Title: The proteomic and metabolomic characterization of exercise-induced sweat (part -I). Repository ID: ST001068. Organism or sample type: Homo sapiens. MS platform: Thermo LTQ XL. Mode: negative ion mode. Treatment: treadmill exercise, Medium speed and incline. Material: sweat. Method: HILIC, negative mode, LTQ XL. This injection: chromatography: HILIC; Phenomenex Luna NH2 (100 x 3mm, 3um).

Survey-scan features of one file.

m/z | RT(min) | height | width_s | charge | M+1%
128.960 | 0.08 | 3.1e4 | 5 | - | -
186.789 | 0.15 | 2.7e4 | 2 | - | -
129.056 | 0.17 | 1.9e4 | 2 | - | -
193.054 | 0.18 | 3.0e4 | 3 | - | -
128.960 | 0.19 | 3.5e4 | 7 | - | -
186.802 | 0.20 | 3.4e4 | 3 | - | -
186.802 | 0.26 | 3.2e4 | 2 | - | -
100.961 | 0.28 | 4.5e4 | 16 | - | -
186.812 | 0.29 | 2.8e4 | 3 | - | -
193.054 | 0.33 | 3.0e4 | 2 | - | -
128.960 | 0.40 | 3.4e4 | 7 | - | -
193.054 | 0.41 | 2.5e4 | 3 | - | -
186.794 | 0.41 | 2.9e4 | 1 | - | -
128.960 | 0.48 | 4.2e4 | 4 | - | -
186.803 | 0.50 | 2.6e4 | 2 | - | -
381.232 | 0.55 | 5.7e4 | 1 | - | -
337.206 | 0.55 | 1.2e5 | 2 | - | -
309.174 | 0.55 | 8.9e5 | 2 | 1 | 15
293.179 | 0.55 | 4.3e5 | 2 | 1 | 20
353.201 | 0.55 | 2.9e5 | 2 | 1 | 21
321.211 | 0.56 | 6.2e4 | 1 | - | -
265.149 | 0.56 | 4.0e6 | 2 | 1 | 14
397.227 | 0.56 | 1.1e5 | 2 | - | -
267.142 | 0.57 | 1.2e5 | 2 | - | -
187.042 | 0.57 | 1.7e6 | 3 | 1 | 6
186.046 | 0.57 | 4.4e5 | 3 | - | -
186.801 | 0.59 | 4.1e4 | 4 | - | -
339.201 | 0.59 | 9.0e4 | 1 | - | -
325.185 | 0.60 | 1.7e5 | 1 | - | -
138.020 | 0.60 | 4.3e4 | 2 | - | -
311.169 | 0.61 | 3.2e5 | 2 | 1 | 18
297.154 | 0.62 | 2.1e5 | 1 | - | -
391.235 | 0.62 | 1.8e5 | 1 | - | -
363.202 | 0.62 | 6.1e4 | 1 | - | -
184.073 | 0.63 | 1.2e5 | 1 | - | -
257.070 | 0.63 | 4.1e4 | 3 | - | -
335.171 | 0.64 | 6.7e4 | 1 | - | -
112.986 | 0.64 | 1.1e6 | 2 | - | -
201.113 | 0.65 | 6.6e4 | 1 | - | -
132.868 | 0.65 | 9.9e4 | 1 | - | -
187.098 | 0.65 | 5.1e4 | 1 | - | -
110.976 | 0.66 | 1.3e5 | 4 | - | -
129.020 | 0.66 | 3.4e4 | 2 | - | -
146.966 | 0.68 | 2.3e5 | 3 | - | -
115.004 | 0.68 | 5.3e4 | 3 | - | -
124.985 | 0.68 | 7.1e4 | 3 | - | -
107.994 | 0.70 | 7.2e4 | 3 | - | -
257.071 | 0.71 | 2.9e4 | 1 | - | -
186.778 | 0.71 | 2.2e4 | 1 | - | -
188.045 | 0.73 | 3.6e4 | 3 | - | -
133.992 | 0.73 | 3.4e4 | 1 | - | -
186.814 | 0.74 | 6.1e4 | 2 | - | -
186.800 | 0.77 | 2.9e4 | 2 | - | -
128.960 | 0.77 | 2.6e4 | 4 | - | -
272.944 | 0.78 | 4.2e4 | 5 | - | -
137.036 | 0.78 | 1.3e6 | 3 | 1 | 7
173.009 | 0.78 | 3.5e4 | 2 | - | -
216.962 | 0.79 | 7.9e4 | 2 | - | -
218.960 | 0.79 | 6.5e4 | 3 | - | -
270.947 | 0.82 | 4.0e4 | 4 | - | -
126.923 | 0.85 | 1.0e5 | 2 | - | -
124.925 | 0.85 | 8.9e4 | 3 | - | -
137.025 | 0.85 | 6.9e4 | 3 | - | -
226.997 | 0.85 | 3.9e4 | 2 | - | -
103.004 | 0.85 | 7.9e4 | 4 | - | -
186.804 | 0.86 | 3.4e4 | 2 | - | -
157.015 | 0.87 | 6.0e5 | 3 | - | -
113.025 | 0.87 | 4.0e5 | 3 | - | -
131.036 | 0.87 | 2.2e5 | 2 | - | -
117.056 | 0.87 | 3.3e5 | 3 | - | -
257.070 | 0.87 | 9.6e4 | 5 | - | -
247.041 | 0.88 | 4.5e4 | 3 | - | -
135.030 | 0.89 | 6.8e4 | 4 | - | -
129.056 | 0.89 | 2.6e5 | 5 | - | -
186.809 | 0.90 | 3.9e4 | 2 | - | -
115.041 | 0.91 | 4.2e5 | 3 | - | -
193.054 | 0.91 | 5.3e4 | 5 | - | -
209.067 | 0.92 | 9.6e4 | 3 | - | -
193.084 | 0.92 | 6.7e4 | 3 | - | -
149.057 | 0.92 | 6.5e4 | 4 | - | -
199.038 | 0.92 | 4.6e4 | 5 | - | -
117.020 | 0.93 | 3.5e6 | 2 | 1 | 5
100.961 | 0.95 | 6.5e4 | 8 | - | -
247.041 | 0.96 | 3.2e4 | 1 | - | -
128.960 | 1.00 | 3.1e4 | 3 | - | -
103.041 | 1.00 | 1.2e5 | 3 | - | -
186.822 | 1.00 | 2.5e4 | 2 | - | -
193.054 | 1.01 | 2.7e4 | 1 | - | -
202.108 | 1.05 | 4.4e4 | 3 | - | -
128.960 | 1.07 | 2.5e4 | 3 | - | -
186.809 | 1.10 | 3.1e4 | 1 | - | -
183.042 | 1.12 | 7.3e5 | 3 | 1 | 8
137.036 | 1.12 | 6.9e6 | 3 | 1 | 6
188.046 | 1.14 | 9.6e4 | 3 | - | -
186.046 | 1.15 | 4.2e5 | 3 | - | -
187.042 | 1.15 | 1.6e6 | 3 | - | -
173.013 | 1.15 | 4.7e5 | 3 | - | -
175.010 | 1.16 | 1.4e5 | 3 | - | -
221.013 | 1.16 | 1.3e5 | 2 | - | -
247.042 | 1.16 | 7.8e4 | 1 | - | -
